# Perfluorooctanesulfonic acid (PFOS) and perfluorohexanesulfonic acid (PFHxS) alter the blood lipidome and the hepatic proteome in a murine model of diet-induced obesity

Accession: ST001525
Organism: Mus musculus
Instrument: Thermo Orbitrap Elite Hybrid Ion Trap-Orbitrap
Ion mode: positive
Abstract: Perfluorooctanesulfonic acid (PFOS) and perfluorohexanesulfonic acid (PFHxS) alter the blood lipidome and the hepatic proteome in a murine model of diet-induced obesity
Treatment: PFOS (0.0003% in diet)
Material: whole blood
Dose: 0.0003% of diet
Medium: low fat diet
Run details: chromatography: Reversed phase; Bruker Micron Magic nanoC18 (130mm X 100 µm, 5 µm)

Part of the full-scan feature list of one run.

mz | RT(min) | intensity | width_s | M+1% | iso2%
622.406 | 36.40 | 5.3e3 | 172 | 30 | -
423.142 | 36.40 | 4.5e3 | 9 | - | -
496.339 | 36.40 | 4.1e3 | 143 | - | -
538.349 | 36.40 | 2.8e3 | 65 | - | -
369.336 | 36.40 | 2.4e3 | 133 | - | -
725.467 | 36.40 | 1.6e3 | 184 | - | -
710.165 | 36.40 | 1.2e3 | 24 | - | -
526.376 | 36.45 | 5.4e3 | 139 | - | -
365.284 | 36.45 | 5.1e3 | 89 | 23 | -
383.295 | 36.45 | 2.0e3 | 91 | - | -
520.339 | 36.45 | 2.0e3 | 74 | - | -
487.323 | 36.45 | 1.6e3 | 120 | - | -
507.328 | 36.45 | 1.4e3 | 68 | - | -
551.353 | 36.45 | 1.4e3 | 29 | - | -
704.425 | 36.45 | 1.3e3 | 29 | - | -
659.285 | 36.45 | 1.3e3 | 23 | - | -
365.106 | 36.45 | 1.2e3 | 24 | - | -
471.308 | 36.48 | 3.3e3 | 34 | - | -
550.385 | 36.48 | 1.8e3 | 94 | - | -
395.294 | 36.48 | 1.7e3 | 100 | - | -
748.451 | 36.48 | 1.5e3 | 68 | - | -
681.441 | 36.48 | 1.4e3 | 59 | - | -
710.950 | 36.48 | 1.3e3 | 29 | - | -
688.422 | 36.48 | 1.3e3 | 21 | - | -
398.080 | 36.48 | 1.3e3 | 32 | - | -
707.453 | 36.48 | 1.2e3 | 97 | - | -
576.409 | 36.48 | 1.1e3 | 40 | - | -
367.332 | 36.52 | 3.7e3 | 21 | - | -
417.017 | 36.52 | 2.7e3 | 145 | - | -
399.308 | 36.52 | 2.1e3 | 73 | - | -
413.305 | 36.52 | 1.3e3 | 88 | - | -
461.212 | 36.58 | 2.7e4 | 10 | - | -
363.214 | 36.58 | 7.9e3 | 31 | - | -
404.220 | 36.58 | 5.7e3 | 10 | - | -
368.425 | 36.58 | 2.8e3 | 77 | - | -
429.319 | 36.58 | 2.6e3 | 72 | - | -
422.259 | 36.58 | 2.2e3 | 17 | - | -
443.334 | 36.58 | 1.9e3 | 103 | - | -
400.342 | 36.58 | 1.8e3 | 206 | - | -
455.350 | 36.58 | 1.5e3 | 167 | - | -
429.298 | 36.58 | 1.4e3 | 118 | - | -
355.281 | 36.58 | 1.4e3 | 32 | - | -
804.549 | 36.58 | 1.2e3 | 24 | - | -
495.284 | 36.58 | 9.5e2 | 23 | - | -
780.551 | 36.66 | 1.5e3 | 120 | - | -
419.227 | 36.66 | 1.5e3 | 65 | - | -
430.389 | 36.66 | 1.3e3 | 88 | - | -
431.069 | 36.73 | 9.2e3 | 96 | - | -
375.047 | 36.73 | 6.6e3 | 15 | - | -
390.276 | 36.73 | 4.6e3 | 15 | - | -
367.209 | 36.73 | 3.8e3 | 18 | - | -
367.300 | 36.73 | 2.6e3 | 89 | - | -
369.279 | 36.73 | 1.7e3 | 132 | - | -
666.409 | 36.73 | 1.5e3 | 37 | - | -
655.313 | 36.73 | 1.4e3 | 145 | - | -
367.263 | 36.73 | 1.2e3 | 71 | - | -
473.040 | 36.80 | 6.6e3 | 64 | 28 | -
395.063 | 36.80 | 5.2e3 | 87 | - | -
400.248 | 36.80 | 4.1e3 | 13 | - | -
716.453 | 36.80 | 1.6e3 | 178 | 71 | -
449.360 | 36.80 | 1.1e3 | 85 | - | -
395.099 | 36.83 | 5.7e3 | 87 | - | -
485.360 | 36.83 | 2.7e3 | 174 | - | -
809.570 | 36.83 | 1.5e3 | 83 | - | -
397.310 | 36.83 | 1.5e3 | 183 | - | -
360.065 | 36.83 | 1.4e3 | 35 | - | -
441.261 | 36.83 | 1.4e3 | 68 | - | -
398.041 | 36.83 | 1.3e3 | 78 | - | -
655.902 | 36.83 | 1.3e3 | 36 | - | -
636.421 | 36.83 | 1.2e3 | 76 | - | -
522.118 | 36.83 | 1.2e3 | 20 | - | -
363.289 | 36.83 | 1.2e3 | 13 | - | -
395.166 | 36.83 | 1.1e3 | 14 | - | -
399.326 | 36.83 | 1.0e3 | 25 | - | -
387.272 | 36.85 | 3.8e3 | 14 | - | -
738.645 | 36.85 | 2.8e3 | 207 | - | -
385.178 | 36.85 | 1.6e3 | 157 | - | -
738.466 | 36.85 | 1.5e3 | 168 | - | -
650.413 | 36.85 | 1.2e3 | 32 | - | -
380.200 | 36.88 | 8.1e3 | 9 | - | -
733.555 | 36.88 | 1.5e3 | 221 | - | -
439.088 | 36.88 | 1.3e3 | 201 | - | -
373.256 | 36.90 | 1.7e4 | 10 | 16 | -
417.282 | 36.90 | 7.6e3 | 10 | 23 | -
471.060 | 36.90 | 7.4e3 | 206 | 32 | -
381.261 | 36.90 | 6.2e3 | 20 | 21 | -
461.308 | 36.90 | 3.0e3 | 11 | - | -
505.334 | 36.90 | 1.7e3 | 8 | - | -
441.334 | 36.90 | 1.5e3 | 200 | - | -
666.924 | 36.90 | 1.5e3 | 43 | - | -
530.140 | 36.90 | 1.3e3 | 28 | - | -
834.237 | 36.90 | 1.2e3 | 8 | - | -
456.353 | 36.90 | 1.1e3 | 8 | - | -
487.278 | 36.95 | 3.1e3 | 124 | - | -
462.253 | 36.95 | 3.0e3 | 29 | - | -
374.103 | 36.95 | 2.4e3 | 20 | - | -
389.063 | 36.95 | 2.1e3 | 11 | - | -
547.075 | 36.95 | 1.6e3 | 159 | - | -
351.197 | 36.95 | 1.5e3 | 13 | - | -
522.136 | 36.95 | 1.5e3 | 62 | - | -
396.098 | 36.95 | 1.3e3 | 69 | - | -
543.099 | 36.95 | 1.2e3 | 29 | - | -
409.115 | 36.95 | 1.2e3 | 42 | - | -
564.126 | 36.95 | 1.2e3 | 105 | - | -
396.062 | 36.95 | 9.9e2 | 14 | - | -
637.146 | 36.95 | 9.8e2 | 14 | - | -
545.078 | 36.99 | 6.7e3 | 206 | - | -
425.267 | 36.99 | 3.5e3 | 104 | - | -
501.086 | 36.99 | 3.1e3 | 87 | - | -
455.065 | 36.99 | 3.0e3 | 91 | - | -
491.068 | 36.99 | 2.6e3 | 76 | - | -
389.266 | 36.99 | 2.4e3 | 32 | - | -
409.329 | 36.99 | 1.8e3 | 34 | - | -
710.951 | 36.99 | 1.5e3 | 28 | - | -
659.285 | 36.99 | 1.4e3 | 85 | - | -
551.354 | 36.99 | 1.0e3 | 48 | - | -
431.225 | 36.99 | 1.0e3 | 28 | - | -
532.118 | 36.99 | 9.9e2 | 20 | - | -
527.332 | 36.99 | 9.6e2 | 34 | - | -
387.290 | 37.07 | 1.4e3 | 65 | - | -
503.085 | 37.07 | 1.1e3 | 59 | - | -
831.551 | 37.07 | 1.1e3 | 18 | - | -
834.581 | 37.07 | 9.9e2 | 27 | - | -
399.123 | 37.14 | 1.4e4 | 15 | 26 | -
365.230 | 37.14 | 5.6e3 | 16 | - | -
756.550 | 37.14 | 3.5e3 | 207 | - | -
400.057 | 37.14 | 1.6e3 | 33 | - | -
672.427 | 37.14 | 1.4e3 | 67 | - | -
518.181 | 37.14 | 1.3e3 | 28 | - | -
427.118 | 37.18 | 2.5e4 | 12 | 23 | -
489.070 | 37.18 | 1.9e4 | 72 | 24 | -
496.200 | 37.18 | 9.2e3 | 81 | 27 | 13
480.309 | 37.18 | 2.0e3 | 26 | - | -
467.158 | 37.18 | 1.6e3 | 20 | - | -
403.283 | 37.18 | 1.4e3 | 27 | - | -
478.208 | 37.18 | 1.2e3 | 62 | - | -
453.210 | 37.18 | 1.2e3 | 12 | - | -
494.184 | 37.18 | 1.1e3 | 22 | - | -
653.122 | 37.18 | 1.0e3 | 27 | - | -
599.266 | 37.21 | 1.2e4 | 7 | 32 | -
424.264 | 37.21 | 6.9e3 | 93 | - | -
451.320 | 37.21 | 1.6e3 | 18 | - | -
381.298 | 37.21 | 1.6e3 | 189 | - | -
594.310 | 37.21 | 1.3e3 | 7 | - | -
385.235 | 37.21 | 1.1e3 | 18 | - | -
353.267 | 37.21 | 1.1e3 | 34 | - | -
429.219 | 37.24 | 2.4e4 | 87 | 29 | -
480.157 | 37.24 | 4.5e3 | 46 | 34 | -
490.106 | 37.24 | 2.7e3 | 90 | - | -
473.057 | 37.24 | 1.5e3 | 199 | - | -
367.209 | 37.29 | 1.2e3 | 18 | - | -
808.583 | 37.29 | 1.1e3 | 10 | - | -
700.430 | 37.29 | 1.1e3 | 28 | - | -
383.063 | 37.35 | 1.2e3 | 38 | - | -
672.928 | 37.35 | 1.2e3 | 17 | - | -
389.251 | 37.37 | 3.1e3 | 14 | - | -
743.954 | 37.37 | 9.9e2 | 13 | - | -
363.022 | 37.37 | 9.5e2 | 26 | - | -
507.329 | 37.42 | 1.1e3 | 79 | - | -
489.105 | 37.48 | 1.3e4 | 98 | - | -
501.077 | 37.48 | 2.6e3 | 67 | 33 | -
601.517 | 37.48 | 1.9e3 | 266 | - | -
772.546 | 37.48 | 1.3e3 | 53 | - | -
354.685 | 37.48 | 1.2e3 | 21 | - | -
476.275 | 37.48 | 1.2e3 | 22 | - | -
409.133 | 37.48 | 1.2e3 | 39 | - | -
430.389 | 37.48 | 1.1e3 | 28 | - | -
454.292 | 37.52 | 2.6e3 | 35 | - | -
736.574 | 37.52 | 2.4e3 | 234 | - | -
463.303 | 37.52 | 1.1e3 | 28 | - | -
383.204 | 37.52 | 1.1e3 | 27 | - | -
353.041 | 37.58 | 6.6e3 | 16 | - | -
364.261 | 37.58 | 4.8e3 | 92 | 28 | -
762.589 | 37.58 | 3.4e3 | 250 | - | -
360.066 | 37.58 | 1.6e3 | 29 | - | -
494.323 | 37.58 | 1.5e3 | 26 | - | -
532.117 | 37.58 | 1.3e3 | 53 | - | -
639.070 | 37.58 | 1.1e3 | 15 | - | -
603.263 | 37.63 | 1.5e4 | 9 | - | -
620.289 | 37.63 | 1.5e4 | 12 | 29 | -
405.057 | 37.63 | 3.6e3 | 12 | - | -
732.552 | 37.63 | 2.9e3 | 206 | - | -
757.554 | 37.63 | 1.7e3 | 168 | - | -
798.562 | 37.63 | 1.4e3 | 203 | - | -
419.241 | 37.67 | 1.2e3 | 22 | - | -
369.240 | 37.72 | 2.7e3 | 10 | - | -
357.277 | 37.77 | 2.7e4 | 10 | 19 | -
415.282 | 37.77 | 1.8e4 | 10 | 21 | -
685.303 | 37.77 | 4.1e3 | 10 | - | -
389.305 | 37.77 | 2.2e3 | 101 | - | -
739.648 | 37.77 | 1.5e3 | 213 | - | -
398.327 | 37.77 | 1.3e3 | 16 | - | -
763.430 | 37.77 | 1.2e3 | 27 | - | -
476.313 | 37.77 | 9.8e2 | 19 | - | -
393.262 | 37.81 | 2.9e3 | 25 | - | -
439.125 | 37.81 | 2.7e3 | 124 | - | -
473.345 | 37.81 | 1.4e3 | 126 | - | -
557.172 | 37.81 | 1.4e3 | 69 | - | -
628.402 | 37.81 | 1.3e3 | 25 | - | -
409.329 | 37.81 | 1.2e3 | 32 | - | -
517.370 | 37.81 | 1.2e3 | 37 | - | -
445.313 | 37.81 | 1.1e3 | 51 | - | -
681.441 | 37.81 | 1.0e3 | 38 | - | -
587.326 | 37.84 | 1.4e3 | 56 | - | -
441.068 | 37.84 | 1.4e3 | 20 | - | -
450.290 | 37.84 | 1.3e3 | 35 | - | -
738.969 | 37.92 | 1.3e3 | 56 | - | -
361.032 | 37.92 | 1.3e3 | 21 | - | -
813.683 | 37.96 | 1.8e3 | 237 | - | -
515.085 | 37.96 | 1.4e3 | 88 | - | -
507.065 | 37.96 | 1.2e3 | 78 | - | -
774.563 | 37.96 | 1.2e3 | 120 | - | -
430.888 | 38.00 | 1.1e4 | 8 | - | -
432.885 | 38.00 | 8.4e3 | 8 | - | -
434.882 | 38.00 | 4.2e3 | 8 | - | -
454.867 | 38.00 | 3.9e3 | 8 | - | -
452.870 | 38.00 | 3.8e3 | 8 | - | -
399.038 | 38.00 | 1.8e3 | 24 | - | -
367.245 | 38.00 | 1.4e3 | 26 | - | -
636.421 | 38.00 | 1.1e3 | 52 | - | -
458.099 | 38.00 | 1.1e3 | 27 | - | -
538.349 | 38.00 | 1.0e3 | 15 | - | -
672.428 | 38.03 | 1.6e3 | 61 | - | -
471.308 | 38.03 | 1.2e3 | 27 | - | -
716.955 | 38.03 | 1.1e3 | 45 | - | -
549.057 | 38.03 | 1.1e3 | 25 | - | -
478.997 | 38.03 | 1.0e3 | 18 | - | -
812.671 | 38.03 | 1.0e3 | 18 | - | -
546.078 | 38.05 | 2.6e3 | 198 | - | -
395.363 | 38.05 | 1.6e3 | 7 | - | -
741.478 | 38.05 | 1.1e3 | 18 | - | -
621.076 | 38.05 | 1.0e3 | 14 | - | -
568.338 | 38.10 | 3.1e3 | 39 | - | -
808.584 | 38.10 | 1.8e3 | 162 | - | -
780.551 | 38.10 | 1.4e3 | 45 | - | -
354.807 | 38.10 | 1.2e3 | 24 | - | -
425.110 | 38.10 | 9.3e2 | 20 | - | -
734.568 | 38.13 | 2.4e4 | 237 | 43 | -
782.567 | 38.13 | 8.6e3 | 239 | 52 | -
746.604 | 38.13 | 7.3e3 | 263 | - | -
487.351 | 38.13 | 2.5e3 | 37 | - | -
704.576 | 38.13 | 2.2e3 | 224 | - | -
672.929 | 38.13 | 1.2e3 | 38 | - | -
509.334 | 38.13 | 1.1e3 | 9 | - | -
760.583 | 38.15 | 2.9e4 | 237 | 46 | -
786.599 | 38.15 | 9.6e3 | 254 | - | -
563.089 | 38.15 | 7.1e3 | 126 | - | -
758.567 | 38.15 | 6.4e3 | 233 | 47 | -
605.548 | 38.15 | 5.4e3 | 229 | 43 | -
457.099 | 38.15 | 3.8e3 | 139 | - | -
788.615 | 38.15 | 3.7e3 | 271 | - | -
753.611 | 38.15 | 3.5e3 | 237 | 48 | -
720.588 | 38.15 | 3.1e3 | 239 | 53 | -
811.666 | 38.15 | 2.2e3 | 202 | - | -
785.651 | 38.15 | 1.8e3 | 152 | - | -
383.026 | 38.15 | 1.6e3 | 84 | - | -
806.567 | 38.15 | 1.5e3 | 234 | - | -
772.619 | 38.15 | 1.3e3 | 71 | - | -
397.117 | 38.15 | 9.5e2 | 21 | - | -
810.599 | 38.18 | 7.3e3 | 269 | 51 | -
577.517 | 38.18 | 5.3e3 | 239 | 47 | -
784.584 | 38.18 | 4.9e3 | 239 | 46 | -
480.308 | 38.18 | 2.1e3 | 38 | - | -
402.020 | 38.18 | 1.9e3 | 300 | - | -
542.338 | 38.18 | 1.4e3 | 28 | - | -
522.136 | 38.18 | 1.1e3 | 13 | - | -
548.058 | 38.18 | 9.9e2 | 10 | - | -
503.148 | 38.20 | 3.1e3 | 24 | 34 | -
549.073 | 38.20 | 1.3e3 | 100 | - | -
391.108 | 38.20 | 1.3e3 | 14 | - | -
812.540 | 38.20 | 1.0e3 | 30 | - | -
787.602 | 38.26 | 4.3e3 | 269 | - | -
808.566 | 38.26 | 2.8e3 | 274 | 51 | -
774.598 | 38.26 | 1.8e3 | 240 | - | -
604.536 | 38.26 | 1.5e3 | 207 | - | -
702.437 | 38.29 | 1.0e4 | 50 | 83 | -
680.425 | 38.29 | 9.5e3 | 59 | 25 | -
455.120 | 38.29 | 9.3e3 | 53 | 28 | 16
724.450 | 38.29 | 8.5e3 | 47 | 29 | -
378.119 | 38.29 | 7.9e3 | 15 | 32 | -
658.411 | 38.29 | 7.7e3 | 59 | 87 | -
353.344 | 38.29 | 7.5e3 | 100 | - | -
636.398 | 38.29 | 7.2e3 | 54 | 66 | -
746.464 | 38.29 | 7.1e3 | 32 | 66 | -
614.385 | 38.29 | 5.4e3 | 59 | - | -
768.477 | 38.29 | 4.4e3 | 46 | 67 | -
790.557 | 38.29 | 4.0e3 | 149 | 50 | -
547.057 | 38.29 | 3.6e3 | 126 | - | -
747.607 | 38.29 | 3.6e3 | 263 | - | -
790.490 | 38.29 | 3.0e3 | 30 | 59 | -
699.928 | 38.29 | 2.6e3 | 36 | 61 | -
721.420 | 38.29 | 2.4e3 | 20 | - | -
765.968 | 38.29 | 2.3e3 | 30 | - | -
633.367 | 38.29 | 2.3e3 | 45 | 58 | -
743.955 | 38.29 | 2.2e3 | 54 | 69 | -
658.380 | 38.29 | 2.2e3 | 59 | - | -
694.440 | 38.29 | 2.1e3 | 163 | - | -
699.909 | 38.29 | 2.0e3 | 29 | - | -
789.618 | 38.29 | 2.0e3 | 222 | - | -
813.005 | 38.29 | 2.0e3 | 18 | - | -
603.155 | 38.29 | 1.9e3 | 279 | - | -
655.882 | 38.29 | 1.9e3 | 46 | - | -
732.964 | 38.29 | 1.9e3 | 64 | 110 | -
746.433 | 38.29 | 1.9e3 | 47 | 67 | -
542.005 | 38.29 | 1.8e3 | 35 | - | -
689.440 | 38.29 | 1.8e3 | 53 | - | -
441.104 | 38.29 | 1.7e3 | 267 | - | -
742.536 | 38.29 | 1.6e3 | 201 | - | -
768.447 | 38.29 | 1.6e3 | 38 | - | -
722.443 | 38.29 | 1.6e3 | 62 | - | -
669.403 | 38.29 | 1.5e3 | 29 | - | -
1072.305 | 38.29 | 1.5e3 | 16 | - | -
556.681 | 38.29 | 1.5e3 | 25 | 106 | -
804.551 | 38.29 | 1.4e3 | 96 | - | -
581.101 | 38.29 | 1.4e3 | 66 | - | -
650.415 | 38.29 | 1.4e3 | 14 | - | -
812.613 | 38.29 | 1.4e3 | 197 | - | -
691.917 | 38.29 | 1.3e3 | 18 | - | -
680.895 | 38.29 | 1.3e3 | 35 | - | -
543.098 | 38.29 | 1.3e3 | 154 | - | -
609.987 | 38.29 | 1.3e3 | 37 | - | -
578.136 | 38.29 | 1.3e3 | 15 | - | -
776.992 | 38.29 | 1.2e3 | 18 | - | -
493.013 | 38.29 | 1.1e3 | 41 | - | -
614.355 | 38.29 | 1.1e3 | 21 | - | -
397.078 | 38.36 | 8.0e3 | 107 | 20 | -
677.915 | 38.36 | 1.7e3 | 80 | - | -
719.464 | 38.36 | 1.5e3 | 70 | - | -
755.479 | 38.36 | 1.5e3 | 24 | - | -
787.981 | 38.36 | 1.4e3 | 38 | - | -
655.902 | 38.36 | 1.4e3 | 44 | - | -
402.300 | 38.36 | 1.3e3 | 20 | - | -
647.390 | 38.36 | 1.3e3 | 25 | - | -
365.265 | 38.36 | 1.2e3 | 22 | - | -
711.282 | 38.40 | 9.7e3 | 11 | - | -
706.326 | 38.40 | 4.3e3 | 10 | - | -
474.076 | 38.40 | 1.6e3 | 89 | - | -
367.085 | 38.40 | 1.5e3 | 44 | - | -
650.437 | 38.40 | 1.1e3 | 23 | - | -
544.338 | 38.42 | 7.9e3 | 36 | - | -
385.274 | 38.42 | 5.1e3 | 15 | - | -
564.089 | 38.42 | 2.9e3 | 120 | - | -
526.292 | 38.42 | 2.7e3 | 20 | - | -
710.951 | 38.42 | 2.3e3 | 79 | 67 | -
721.941 | 38.42 | 2.1e3 | 79 | - | -
527.331 | 38.42 | 2.1e3 | 33 | - | -
680.393 | 38.42 | 1.7e3 | 69 | - | -
566.320 | 38.42 | 1.7e3 | 27 | - | -
1001.572 | 38.42 | 1.6e3 | 44 | - | -
1045.598 | 38.42 | 1.5e3 | 62 | - | -
768.947 | 38.42 | 9.4e2 | 12 | - | -
703.441 | 38.45 | 3.3e3 | 34 | - | -
592.373 | 38.45 | 3.0e3 | 59 | 94 | -
677.394 | 38.45 | 2.2e3 | 62 | 106 | -
702.407 | 38.45 | 1.8e3 | 72 | 81 | -
691.416 | 38.45 | 1.7e3 | 54 | - | -
812.504 | 38.45 | 1.6e3 | 37 | - | -
399.075 | 38.45 | 1.2e3 | 8 | - | -
815.633 | 38.45 | 1.2e3 | 21 | - | -
462.213 | 38.50 | 7.6e3 | 27 | 22 | -
608.390 | 38.50 | 2.4e3 | 207 | - | -
688.937 | 38.50 | 2.1e3 | 51 | - | -
644.912 | 38.50 | 1.8e3 | 70 | - | -
666.925 | 38.50 | 1.6e3 | 62 | 81 | -
1089.624 | 38.50 | 1.5e3 | 31 | - | -
678.417 | 38.50 | 1.5e3 | 29 | - | -
532.118 | 38.50 | 1.2e3 | 31 | - | -
680.926 | 38.53 | 6.7e3 | 50 | - | -
577.125 | 38.53 | 5.9e3 | 77 | - | -
724.952 | 38.53 | 5.4e3 | 54 | - | -
614.887 | 38.53 | 3.4e3 | 56 | - | -
655.380 | 38.53 | 2.9e3 | 64 | - | -
699.406 | 38.53 | 2.1e3 | 54 | - | -
570.360 | 38.53 | 2.1e3 | 51 | 81 | -
957.546 | 38.53 | 1.7e3 | 65 | - | -
713.428 | 38.53 | 1.5e3 | 22 | - | -
491.288 | 38.53 | 1.4e3 | 36 | - | -
611.354 | 38.53 | 1.3e3 | 29 | - | -
913.519 | 38.53 | 1.3e3 | 36 | - | -
772.619 | 38.53 | 1.1e3 | 21 | - | -
502.292 | 38.57 | 3.6e3 | 33 | - | -
361.273 | 38.57 | 3.3e3 | 14 | - | -
524.274 | 38.57 | 2.3e3 | 24 | - | -
724.420 | 38.57 | 2.1e3 | 46 | 61 | -
754.976 | 38.57 | 1.6e3 | 50 | - | -
636.367 | 38.57 | 1.3e3 | 33 | - | -
548.347 | 38.57 | 1.3e3 | 15 | - | -
474.040 | 38.57 | 1.3e3 | 9 | - | -
1133.649 | 38.57 | 1.0e3 | 29 | - | -
361.066 | 38.60 | 1.4e3 | 34 | - | -
669.172 | 38.60 | 1.3e3 | 56 | - | -
470.081 | 38.62 | 2.9e4 | 99 | - | -
397.042 | 38.62 | 8.8e3 | 17 | 18 | 20
413.097 | 38.62 | 5.9e3 | 39 | - | -
703.573 | 38.62 | 4.5e3 | 237 | - | -
490.284 | 38.62 | 4.4e3 | 47 | - | -
471.078 | 38.68 | 1.5e4 | 102 | 22 | -
627.533 | 38.68 | 1.8e3 | 172 | - | -
427.283 | 38.68 | 1.5e3 | 29 | - | -
557.172 | 38.68 | 1.0e3 | 31 | - | -
